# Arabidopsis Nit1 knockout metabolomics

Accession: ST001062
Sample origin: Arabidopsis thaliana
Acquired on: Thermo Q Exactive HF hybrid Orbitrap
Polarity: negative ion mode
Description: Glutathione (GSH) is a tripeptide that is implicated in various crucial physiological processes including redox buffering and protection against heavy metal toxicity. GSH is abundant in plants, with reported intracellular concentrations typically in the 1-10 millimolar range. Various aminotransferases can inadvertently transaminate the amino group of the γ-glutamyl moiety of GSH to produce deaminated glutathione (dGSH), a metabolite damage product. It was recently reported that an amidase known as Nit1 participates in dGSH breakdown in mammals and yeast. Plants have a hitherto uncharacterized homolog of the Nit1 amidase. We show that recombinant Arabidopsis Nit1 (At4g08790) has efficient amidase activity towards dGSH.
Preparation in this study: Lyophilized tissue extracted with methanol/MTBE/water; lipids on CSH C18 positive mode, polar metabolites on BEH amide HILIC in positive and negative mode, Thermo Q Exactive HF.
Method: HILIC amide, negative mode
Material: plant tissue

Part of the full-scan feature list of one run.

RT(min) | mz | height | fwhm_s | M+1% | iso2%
8.24 | 388.089 | 2.3e5 | 2 | - | -
8.27 | 135.029 | 2.3e6 | 6 | - | -
8.27 | 255.055 | 8.0e5 | 5 | 11 | 4
8.27 | 353.037 | 6.9e5 | 9 | 13 | -
8.27 | 308.992 | 3.5e5 | 2 | - | -
8.27 | 335.026 | 3.2e5 | 5 | - | -
8.27 | 250.018 | 2.7e5 | 12 | - | -
8.27 | 321.083 | 2.6e5 | 8 | - | -
8.27 | 112.985 | 6.2e5 | 9 | - | -
8.27 | 243.062 | 4.1e5 | 4 | 7 | -
8.27 | 74.023 | 3.7e5 | 3 | - | -
8.27 | 248.922 | 3.4e5 | 12 | - | -
8.27 | 173.093 | 2.6e5 | 2 | - | -
8.27 | 331.948 | 2.4e5 | 12 | - | -
8.27 | 131.034 | 2.4e5 | 9 | - | -
8.28 | 160.061 | 1.1e6 | 2 | 7 | -
8.28 | 204.051 | 2.1e5 | 2 | - | -
8.29 | 245.114 | 3.1e5 | 4 | - | -
8.30 | 497.113 | 2.2e5 | 4 | - | -
8.31 | 551.184 | 3.4e6 | 4 | 25 | 6
8.31 | 311.045 | 2.1e6 | 5 | 10 | 5
8.31 | 477.147 | 1.4e6 | 2 | 16 | -
8.31 | 207.051 | 1.0e6 | 10 | - | -
8.31 | 89.023 | 1.0e6 | 8 | - | -
8.31 | 101.026 | 8.4e5 | 3 | - | -
8.31 | 281.088 | 8.2e5 | 2 | - | -
8.31 | 133.009 | 7.6e5 | 5 | - | -
8.31 | 85.277 | 7.2e5 | 2 | - | -
8.31 | 521.173 | 6.9e5 | 3 | 16 | -
8.31 | 232.931 | 5.7e5 | 5 | - | -
8.31 | 460.168 | 5.4e5 | 3 | - | -
8.31 | 623.205 | 4.3e5 | 3 | - | -
8.31 | 101.028 | 4.2e5 | 3 | - | -
8.31 | 133.004 | 3.9e5 | 4 | - | -
8.31 | 97.029 | 2.9e5 | 2 | - | -
8.31 | 515.162 | 2.7e5 | 3 | - | -
8.31 | 118.783 | 2.3e5 | 3 | - | -
8.32 | 96.778 | 2.0e6 | 3 | - | -
8.32 | 187.941 | 1.6e6 | 7 | - | -
8.32 | 549.168 | 1.2e6 | 4 | 21 | -
8.32 | 133.041 | 1.2e6 | 3 | - | -
8.32 | 96.780 | 1.0e6 | 2 | - | -
8.32 | 583.129 | 1.0e6 | 3 | 32 | -
8.32 | 241.012 | 8.9e5 | 3 | - | -
8.32 | 729.232 | 8.6e5 | 2 | 21 | -
8.32 | 61.986 | 8.1e5 | 3 | - | -
8.32 | 491.162 | 7.4e5 | 2 | - | -
8.32 | 75.914 | 4.1e5 | 3 | - | -
8.32 | 505.178 | 3.9e5 | 2 | - | -
8.32 | 85.279 | 3.8e5 | 2 | - | -
8.32 | 431.104 | 3.5e5 | 4 | - | -
8.32 | 113.023 | 2.6e5 | 5 | - | -
8.32 | 144.923 | 2.3e5 | 3 | - | -
8.33 | 229.937 | 3.0e5 | 6 | - | -
8.34 | 663.200 | 2.5e5 | 5 | - | -
8.34 | 471.076 | 2.2e5 | 6 | - | -
8.34 | 533.137 | 1.5e6 | 6 | 23 | 7
8.34 | 160.061 | 1.1e6 | 3 | - | -
8.34 | 305.045 | 1.1e6 | 5 | 10 | -
8.34 | 379.083 | 1.0e6 | 5 | - | -
8.34 | 455.102 | 7.8e5 | 5 | 19 | -
8.34 | 502.178 | 5.2e5 | 2 | - | -
8.34 | 453.102 | 2.9e5 | 6 | - | -
8.34 | 188.056 | 2.3e5 | 2 | - | -
8.35 | 588.156 | 9.1e5 | 2 | 22 | -
8.35 | 439.086 | 3.2e5 | 3 | - | -
8.35 | 513.146 | 2.4e5 | 8 | - | -
8.36 | 192.069 | 5.5e5 | 2 | - | -
8.37 | 352.065 | 4.4e5 | 3 | 13 | -
8.38 | 101.024 | 3.9e5 | 2 | - | -
8.39 | 359.120 | 3.2e6 | 3 | 14 | 3
8.39 | 447.136 | 9.8e5 | 3 | 14 | -
8.39 | 538.178 | 8.2e5 | 2 | 21 | -
8.39 | 349.091 | 5.7e5 | 2 | 11 | 24
8.39 | 118.050 | 4.7e5 | 3 | - | -
8.39 | 479.163 | 4.1e5 | 3 | 20 | -
8.39 | 523.189 | 4.0e5 | 3 | 19 | -
8.39 | 505.142 | 3.7e5 | 3 | 19 | -
8.39 | 427.107 | 2.3e5 | 3 | - | -
8.40 | 146.965 | 9.6e5 | 3 | - | -
8.41 | 91.002 | 2.2e6 | 15 | - | -
8.41 | 189.088 | 1.3e6 | 3 | 10 | -
8.42 | 146.965 | 1.3e6 | 2 | - | -
8.42 | 217.992 | 1.1e6 | 3 | 5 | -
8.42 | 164.038 | 4.6e5 | 3 | - | -
8.42 | 289.018 | 2.2e5 | 3 | - | -
8.43 | 203.103 | 5.6e5 | 3 | - | -
8.44 | 112.985 | 3.4e5 | 2 | - | -
8.45 | 587.161 | 1.2e6 | 2 | - | -
8.45 | 237.062 | 5.7e5 | 5 | - | -
8.45 | 230.039 | 4.0e5 | 2 | - | -
8.45 | 559.165 | 2.7e5 | 2 | - | -
8.45 | 146.058 | 1.2e6 | 1 | - | -
8.47 | 61.260 | 2.7e6 | 2 | - | -
8.47 | 61.261 | 1.5e6 | 2 | - | -
8.47 | 502.147 | 1.3e6 | 2 | - | -
8.47 | 242.080 | 1.3e6 | 3 | - | -
8.47 | 78.958 | 8.5e5 | 2 | - | -
8.47 | 72.992 | 7.3e5 | 2 | - | -
8.47 | 171.005 | 6.6e5 | 3 | - | -
8.47 | 152.995 | 5.9e5 | 2 | - | -
8.47 | 142.950 | 5.5e5 | 3 | - | -
8.47 | 487.179 | 5.5e5 | 3 | - | -
8.47 | 147.218 | 5.3e5 | 3 | - | -
8.47 | 96.968 | 4.1e5 | 3 | - | -
8.47 | 413.095 | 3.7e5 | 4 | - | -
8.47 | 145.544 | 3.5e5 | 3 | - | -
8.47 | 249.795 | 2.9e5 | 2 | - | -
8.47 | 659.269 | 2.6e5 | 2 | - | -
8.48 | 89.023 | 1.8e6 | 4 | - | -
8.48 | 71.012 | 1.7e6 | 5 | - | -
8.48 | 109.040 | 1.3e6 | 3 | - | -
8.48 | 101.071 | 7.8e5 | 3 | - | -
8.48 | 149.086 | 7.7e5 | 3 | - | -
8.48 | 125.035 | 7.6e5 | 3 | - | -
8.48 | 144.581 | 7.1e5 | 2 | - | -
8.48 | 145.542 | 6.2e5 | 2 | - | -
8.48 | 208.057 | 5.3e5 | 4 | - | -
8.48 | 213.049 | 5.2e5 | 5 | - | -
8.48 | 78.956 | 3.1e5 | 2 | - | -
8.48 | 513.147 | 2.7e5 | 2 | - | -
8.50 | 319.091 | 7.1e5 | 2 | - | -
8.50 | 187.072 | 3.3e5 | 5 | - | -
8.50 | 329.087 | 2.8e5 | 4 | - | -
8.50 | 515.138 | 2.2e5 | 3 | - | -
8.51 | 84.269 | 7.9e5 | 2 | - | -
8.51 | 230.039 | 6.0e5 | 2 | - | -
8.51 | 473.074 | 4.2e5 | 3 | - | -
8.51 | 343.995 | 4.2e5 | 5 | - | -
8.51 | 84.271 | 3.9e5 | 2 | - | -
8.51 | 241.012 | 7.2e5 | 3 | - | -
8.51 | 583.130 | 6.8e5 | 2 | - | -
8.52 | 421.098 | 2.5e6 | 3 | 13 | -
8.52 | 403.078 | 1.9e6 | 3 | 12 | -
8.52 | 72.008 | 1.0e6 | 2 | - | -
8.52 | 343.099 | 4.7e5 | 4 | - | -
8.52 | 432.151 | 4.0e5 | 3 | - | -
8.52 | 254.991 | 2.8e5 | 4 | - | -
8.52 | 367.034 | 2.7e5 | 3 | - | -
8.53 | 417.067 | 4.7e5 | 2 | - | -
8.53 | 146.065 | 1.7e6 | 3 | - | -
8.53 | 373.084 | 1.2e6 | 3 | - | -
8.53 | 213.078 | 2.7e5 | 4 | - | -
8.53 | 389.059 | 2.5e5 | 3 | - | -
8.54 | 74.023 | 3.3e6 | 3 | - | -
8.54 | 238.043 | 1.7e6 | 3 | - | -
8.54 | 115.014 | 7.1e5 | 3 | - | -
8.54 | 158.020 | 5.2e5 | 3 | - | -
8.54 | 176.044 | 4.0e5 | 3 | - | -
8.54 | 131.034 | 3.0e5 | 5 | - | -
8.54 | 105.031 | 2.9e5 | 3 | - | -
8.54 | 376.110 | 2.8e5 | 4 | - | -
8.54 | 341.095 | 2.5e5 | 3 | - | -
8.55 | 174.040 | 1.0e6 | 3 | - | -
8.55 | 235.046 | 7.0e5 | 6 | - | -
8.55 | 385.122 | 5.5e5 | 3 | - | -
8.55 | 302.072 | 4.8e5 | 3 | - | -
8.55 | 163.024 | 4.3e5 | 6 | - | -
8.55 | 180.059 | 2.7e5 | 5 | - | -
8.55 | 517.164 | 2.6e5 | 4 | - | -
8.55 | 197.990 | 2.4e5 | 2 | - | -
8.55 | 400.111 | 2.1e5 | 4 | - | -
8.56 | 231.060 | 1.0e6 | 3 | - | -
8.56 | 244.963 | 4.4e5 | 2 | - | -
8.56 | 254.016 | 4.3e5 | 4 | - | -
8.56 | 367.074 | 3.8e5 | 4 | - | -
8.56 | 96.968 | 3.5e5 | 2 | - | -
8.56 | 280.013 | 3.0e5 | 3 | - | -
8.57 | 225.004 | 1.5e6 | 7 | 10 | -
8.57 | 260.025 | 9.5e5 | 4 | - | -
8.57 | 308.992 | 5.2e5 | 3 | - | -
8.57 | 272.087 | 4.4e5 | 3 | - | -
8.57 | 189.012 | 3.9e5 | 2 | - | -
8.57 | 353.037 | 3.8e5 | 8 | - | -
8.57 | 230.039 | 3.7e5 | 2 | - | -
8.57 | 246.042 | 3.1e5 | 2 | - | -
8.57 | 172.022 | 2.4e5 | 4 | - | -
8.57 | 247.034 | 2.3e5 | 2 | - | -
8.57 | 434.079 | 2.2e5 | 3 | - | -
8.57 | 217.992 | 5.9e5 | 2 | - | -
8.57 | 113.035 | 5.2e5 | 1 | - | -
8.57 | 248.922 | 2.3e5 | 3 | - | -
8.59 | 332.084 | 2.9e6 | 3 | 10 | -
8.59 | 146.965 | 2.1e6 | 3 | - | -
8.59 | 190.035 | 1.3e6 | 3 | - | -
8.59 | 132.986 | 1.1e6 | 4 | - | -
8.59 | 133.043 | 9.5e5 | 6 | - | -
8.59 | 269.088 | 3.5e5 | 4 | - | -
8.59 | 381.079 | 2.7e5 | 2 | - | -
8.59 | 133.000 | 2.2e5 | 6 | - | -
8.59 | 116.034 | 1.1e6 | 2 | - | -
8.59 | 254.982 | 9.1e5 | 2 | - | -
8.59 | 98.024 | 4.8e5 | 2 | - | -
8.59 | 100.932 | 4.8e5 | 13 | - | -
8.59 | 329.083 | 4.7e5 | 3 | - | -
8.59 | 271.975 | 3.6e5 | 4 | - | -
8.59 | 206.049 | 2.7e5 | 3 | - | -
8.60 | 91.002 | 2.1e6 | 10 | - | -
8.60 | 401.142 | 7.4e5 | 3 | 16 | -
8.60 | 115.022 | 3.4e5 | 3 | - | -
8.60 | 231.998 | 2.8e5 | 3 | - | -
8.61 | 285.082 | 3.6e6 | 3 | 8 | -
8.61 | 187.072 | 2.2e6 | 4 | 8 | -
8.61 | 95.024 | 2.0e6 | 3 | - | -
8.61 | 263.100 | 1.2e6 | 3 | - | -
8.61 | 301.056 | 6.0e5 | 2 | - | -
8.61 | 111.019 | 4.9e5 | 3 | - | -
8.61 | 199.033 | 4.9e5 | 3 | - | -
8.61 | 439.118 | 3.5e5 | 2 | - | -
8.61 | 70.029 | 3.0e5 | 3 | - | -
8.61 | 303.095 | 2.2e5 | 3 | - | -
8.62 | 216.024 | 2.0e6 | 3 | - | -
8.62 | 404.105 | 2.0e6 | 3 | 10 | -
8.62 | 473.163 | 1.5e6 | 2 | 17 | -
8.62 | 133.019 | 1.2e6 | 6 | - | -
8.62 | 194.041 | 6.6e5 | 3 | - | -
8.62 | 186.051 | 3.5e5 | 3 | - | -
8.62 | 130.633 | 2.4e5 | 2 | - | -
8.62 | 131.459 | 2.3e5 | 3 | - | -
8.62 | 132.592 | 2.3e5 | 5 | - | -
8.62 | 133.435 | 2.2e5 | 5 | - | -
8.63 | 231.023 | 1.2e6 | 2 | - | -
8.63 | 300.082 | 8.3e5 | 2 | - | -
8.63 | 133.021 | 3.5e5 | 5 | - | -
8.64 | 320.093 | 4.4e5 | 3 | - | -
8.64 | 367.034 | 3.0e5 | 2 | - | -
8.64 | 323.008 | 2.8e5 | 2 | - | -
8.64 | 292.068 | 2.7e5 | 3 | - | -
8.65 | 305.045 | 2.2e6 | 9 | - | -
8.65 | 488.163 | 1.8e6 | 7 | 28 | -
8.65 | 383.115 | 1.2e6 | 3 | - | -
8.65 | 96.968 | 1.0e6 | 9 | - | -
8.65 | 598.095 | 9.0e5 | 2 | - | -
8.65 | 353.037 | 7.1e5 | 5 | - | -
8.65 | 367.052 | 6.1e5 | 2 | - | -
8.65 | 245.971 | 5.4e5 | 3 | - | -
8.65 | 118.050 | 4.3e5 | 14 | - | -
8.65 | 347.018 | 4.3e5 | 3 | - | -
8.65 | 514.168 | 3.8e5 | 2 | - | -
8.65 | 339.073 | 3.7e5 | 2 | - | -
8.65 | 416.142 | 3.7e5 | 2 | - | -
8.65 | 318.100 | 3.4e5 | 2 | - | -
8.65 | 313.116 | 3.1e5 | 2 | - | -
8.65 | 359.045 | 2.8e5 | 4 | - | -
8.65 | 173.008 | 2.7e5 | 10 | - | -
8.65 | 250.076 | 2.6e5 | 3 | - | -
8.65 | 319.031 | 2.3e5 | 2 | - | -
8.65 | 249.062 | 2.2e5 | 6 | - | -
8.65 | 337.064 | 1.5e6 | 4 | - | -
8.65 | 331.055 | 1.3e6 | 5 | - | -
8.65 | 175.024 | 1.1e6 | 7 | - | -
8.65 | 101.023 | 9.1e5 | 15 | - | -
8.65 | 168.990 | 7.1e5 | 4 | - | -
8.65 | 105.074 | 6.7e5 | 3 | - | -
8.65 | 131.053 | 6.3e5 | 4 | - | -
8.65 | 304.013 | 5.9e5 | 2 | - | -
8.65 | 131.034 | 5.6e5 | 2 | - | -
8.65 | 232.932 | 4.6e5 | 7 | - | -
8.65 | 293.099 | 4.6e5 | 3 | - | -
8.65 | 183.970 | 4.0e5 | 4 | - | -
8.65 | 175.060 | 3.9e5 | 9 | - | -
8.65 | 266.005 | 3.6e5 | 2 | - | -
8.65 | 244.023 | 3.2e5 | 3 | - | -
8.66 | 147.042 | 3.2e6 | 3 | 7 | -
8.66 | 143.912 | 1.1e6 | 3 | - | -
8.66 | 148.225 | 1.0e6 | 3 | - | -
8.66 | 145.561 | 9.5e5 | 5 | - | -
8.66 | 146.531 | 8.7e5 | 4 | - | -
8.66 | 148.057 | 7.5e5 | 3 | - | -
8.66 | 151.076 | 7.3e5 | 3 | - | -
8.66 | 105.018 | 6.3e5 | 3 | - | -
8.66 | 85.028 | 4.5e5 | 7 | - | -
8.66 | 75.008 | 4.1e5 | 2 | - | -
8.66 | 214.033 | 3.5e5 | 9 | - | -
8.66 | 343.995 | 2.7e5 | 4 | - | -
8.66 | 147.539 | 2.3e5 | 3 | - | -
8.68 | 148.226 | 7.2e5 | 5 | - | -
8.68 | 287.035 | 4.1e5 | 3 | - | -
8.68 | 181.984 | 3.6e5 | 3 | - | -
8.70 | 146.015 | 1.5e6 | 4 | - | -
8.70 | 219.098 | 7.0e5 | 2 | - | -
8.70 | 133.019 | 7.0e5 | 8 | - | -
8.70 | 421.066 | 4.4e5 | 3 | - | -
8.70 | 145.563 | 3.6e5 | 2 | - | -
8.70 | 145.013 | 3.2e5 | 7 | - | -
8.70 | 301.021 | 2.5e5 | 2 | - | -
8.70 | 119.034 | 2.2e5 | 16 | - | -
8.70 | 247.046 | 2.1e5 | 3 | - | -
8.71 | 135.029 | 2.5e6 | 14 | - | -
8.71 | 207.051 | 2.2e6 | 6 | 6 | 24
8.71 | 158.045 | 1.7e6 | 4 | - | -
8.71 | 343.124 | 1.6e6 | 2 | 19 | -
8.71 | 321.142 | 1.4e6 | 2 | - | -
8.71 | 325.057 | 1.3e6 | 6 | 18 | -
8.71 | 221.067 | 1.2e6 | 4 | - | -
8.71 | 87.008 | 1.1e6 | 6 | - | -
8.71 | 516.205 | 1.1e6 | 2 | 19 | -
8.71 | 371.166 | 8.0e5 | 2 | - | -
8.71 | 283.050 | 7.3e5 | 2 | - | -
8.71 | 193.035 | 7.1e5 | 4 | - | -
8.71 | 286.974 | 5.8e5 | 3 | - | -
8.71 | 99.008 | 5.1e5 | 3 | - | -
8.71 | 218.067 | 4.9e5 | 3 | - | -
8.71 | 275.041 | 4.7e5 | 7 | - | -
8.71 | 272.066 | 4.5e5 | 2 | - | -
8.71 | 365.106 | 4.3e5 | 2 | - | -
8.71 | 419.048 | 3.9e5 | 3 | - | -
8.71 | 265.057 | 3.7e5 | 5 | - | -
8.71 | 117.018 | 3.7e5 | 4 | - | -
8.71 | 359.098 | 3.0e5 | 2 | - | -
8.71 | 103.003 | 2.5e5 | 7 | - | -
8.72 | 129.018 | 2.2e6 | 5 | - | -
8.72 | 182.996 | 1.3e6 | 5 | - | -
8.72 | 96.044 | 1.2e6 | 3 | - | -
8.72 | 221.030 | 1.2e6 | 4 | - | -
8.72 | 242.052 | 1.1e6 | 4 | - | -
8.72 | 251.041 | 1.1e6 | 6 | - | -
8.72 | 202.035 | 1.1e6 | 3 | - | -
8.72 | 248.078 | 9.5e5 | 3 | - | -
8.72 | 111.008 | 9.3e5 | 5 | - | -
8.72 | 278.052 | 7.9e5 | 3 | - | -
8.72 | 215.032 | 6.3e5 | 3 | - | -
8.72 | 238.065 | 6.2e5 | 4 | - | -
8.72 | 88.987 | 5.7e5 | 3 | - | -
8.72 | 150.022 | 5.5e5 | 3 | - | -
8.72 | 234.026 | 5.0e5 | 3 | - | -
8.72 | 233.030 | 4.8e5 | 5 | - | -
8.72 | 161.045 | 4.8e5 | 4 | - | -
8.72 | 219.051 | 4.8e5 | 3 | - | -
8.72 | 286.105 | 4.7e5 | 2 | - | -
8.72 | 295.067 | 4.7e5 | 2 | - | -
8.72 | 132.029 | 4.1e5 | 3 | - | -
8.72 | 142.014 | 3.6e5 | 3 | - | -
8.72 | 217.083 | 3.6e5 | 2 | - | -
8.72 | 514.168 | 3.2e5 | 2 | - | -
8.72 | 148.032 | 2.9e5 | 3 | - | -
8.72 | 241.047 | 2.4e5 | 2 | - | -
8.73 | 108.011 | 4.2e5 | 3 | - | -
8.73 | 167.044 | 2.1e5 | 3 | - | -
8.73 | 389.145 | 8.4e5 | 2 | - | -
8.73 | 237.084 | 4.3e5 | 3 | - | -
8.73 | 194.012 | 3.4e5 | 3 | - | -
8.74 | 556.166 | 1.5e6 | 2 | - | -
8.74 | 132.986 | 6.6e5 | 5 | - | -
8.74 | 383.084 | 3.2e5 | 3 | - | -
8.75 | 477.113 | 7.9e5 | 3 | 19 | -
8.75 | 429.105 | 2.8e5 | 2 | - | -
8.75 | 451.087 | 2.4e5 | 3 | - | -
8.76 | 299.027 | 6.6e5 | 3 | - | -
8.76 | 231.023 | 9.1e5 | 7 | - | -
8.76 | 188.056 | 4.7e5 | 6 | 9 | -
8.76 | 525.122 | 2.4e5 | 4 | - | -
8.78 | 219.098 | 2.7e5 | 3 | - | -
8.80 | 604.174 | 4.4e5 | 6 | 25 | -
8.80 | 227.937 | 2.6e5 | 4 | - | -
8.80 | 248.922 | 2.4e5 | 5 | - | -
8.80 | 267.073 | 2.0e6 | 3 | 10 | 2
8.80 | 347.035 | 3.5e5 | 6 | 12 | -
8.80 | 403.110 | 2.3e5 | 2 | - | -
8.81 | 332.084 | 3.5e6 | 2 | 9 | 2
8.81 | 370.111 | 1.3e6 | 2 | 11 | -
8.81 | 254.016 | 4.5e5 | 6 | - | -
8.81 | 382.111 | 2.3e5 | 3 | - | -
8.82 | 341.109 | 4.7e5 | 4 | 16 | -
8.82 | 326.132 | 4.6e5 | 4 | - | -
8.82 | 269.088 | 4.3e5 | 3 | - | -
8.82 | 377.086 | 4.0e5 | 5 | - | -
8.82 | 196.009 | 3.9e5 | 4 | - | -
8.83 | 135.029 | 3.0e6 | 3 | 4 | -
8.83 | 149.045 | 3.0e6 | 3 | 6 | -
8.83 | 163.060 | 1.5e6 | 3 | 7 | -
8.83 | 480.094 | 9.4e5 | 2 | 21 | -
8.83 | 112.985 | 7.0e5 | 8 | - | -
8.83 | 448.224 | 3.8e5 | 4 | 14 | -
8.83 | 228.036 | 3.7e5 | 3 | - | -
8.83 | 358.159 | 3.3e5 | 3 | - | -
8.83 | 133.050 | 3.1e5 | 3 | - | -
8.83 | 105.018 | 3.1e5 | 3 | - | -
8.83 | 353.121 | 2.9e5 | 3 | - | -
8.83 | 366.127 | 3.6e5 | 2 | - | -
8.83 | 129.975 | 2.5e5 | 6 | - | -
8.85 | 91.002 | 2.1e6 | 22 | - | -
8.86 | 475.131 | 1.0e6 | 3 | 20 | -
8.86 | 250.018 | 3.4e5 | 8 | - | -
8.86 | 507.157 | 3.2e5 | 2 | 18 | -
8.86 | 579.179 | 2.7e5 | 3 | 24 | -
8.87 | 254.016 | 4.9e5 | 6 | - | -
8.87 | 101.024 | 4.4e5 | 3 | - | -
8.88 | 288.120 | 2.6e5 | 3 | - | -
8.88 | 217.992 | 2.2e6 | 9 | 5 | 2
8.88 | 289.018 | 2.7e5 | 6 | - | -
8.88 | 322.040 | 2.1e5 | 10 | - | -
8.89 | 133.017 | 7.0e5 | 3 | - | -
8.89 | 133.019 | 3.6e5 | 22 | - | -
8.89 | 133.007 | 3.1e5 | 5 | - | -
8.91 | 317.055 | 2.3e6 | 3 | 11 | 4
8.91 | 171.006 | 8.9e5 | 5 | 4 | -
8.91 | 406.121 | 1.0e6 | 3 | 14 | -
8.91 | 227.937 | 2.5e5 | 6 | - | -
8.93 | 346.056 | 9.7e5 | 3 | 11 | -
